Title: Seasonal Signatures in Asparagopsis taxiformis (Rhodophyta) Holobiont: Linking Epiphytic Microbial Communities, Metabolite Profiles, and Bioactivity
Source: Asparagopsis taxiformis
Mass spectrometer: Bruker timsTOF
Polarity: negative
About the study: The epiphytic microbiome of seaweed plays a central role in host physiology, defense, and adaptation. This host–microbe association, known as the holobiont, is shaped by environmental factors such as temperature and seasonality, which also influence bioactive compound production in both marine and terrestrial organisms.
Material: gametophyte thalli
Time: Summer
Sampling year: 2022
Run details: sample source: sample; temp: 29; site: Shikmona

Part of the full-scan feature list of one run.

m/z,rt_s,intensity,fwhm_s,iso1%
127.0015,669,2.3e3,81,-
302.9879,669,1.4e3,7,-
799.5589,670,2.1e3,28,-
804.5008,672,2.6e3,58,46
367.3585,672,1.5e3,26,-
199.8510,672,1.5e3,10,-
101.9337,673,4.4e3,70,-
840.4775,675,2.7e3,39,56
759.6181,675,2.6e3,83,-
620.2831,675,2.4e3,6,-
864.5210,676,2.9e3,60,-
405.0373,676,2.0e3,7,-
689.1976,676,1.2e3,15,-
556.3011,678,2.1e3,7,-
326.2706,678,1.7e3,8,-
332.2968,678,1.2e3,6,-
495.3249,679,5.1e3,7,-
640.3024,679,4.6e3,10,33
459.3483,679,4.3e3,11,-
476.2767,679,3.6e3,10,-
850.5061,679,2.9e3,49,55
496.2831,679,2.8e3,10,-
391.0223,679,1.7e3,5,-
865.5245,680,1.4e3,25,-
445.3689,685,4.1e3,8,-
505.3897,685,4.0e3,8,-
491.3748,685,3.2e3,8,-
437.3193,686,5.0e3,8,-
566.4800,686,1.4e3,5,-
244.8281,686,1.3e3,26,-
720.2955,687,2.4e3,6,-
197.9017,688,1.6e3,12,-
507.4042,689,1.8e3,7,-
199.8976,692,2.0e3,44,-
237.9161,693,1.9e3,22,-
376.8555,693,1.6e3,7,-
378.8519,694,1.8e3,16,-
356.8485,695,3.1e3,30,-
239.9119,695,1.6e3,20,-
240.9083,696,3.2e3,23,-
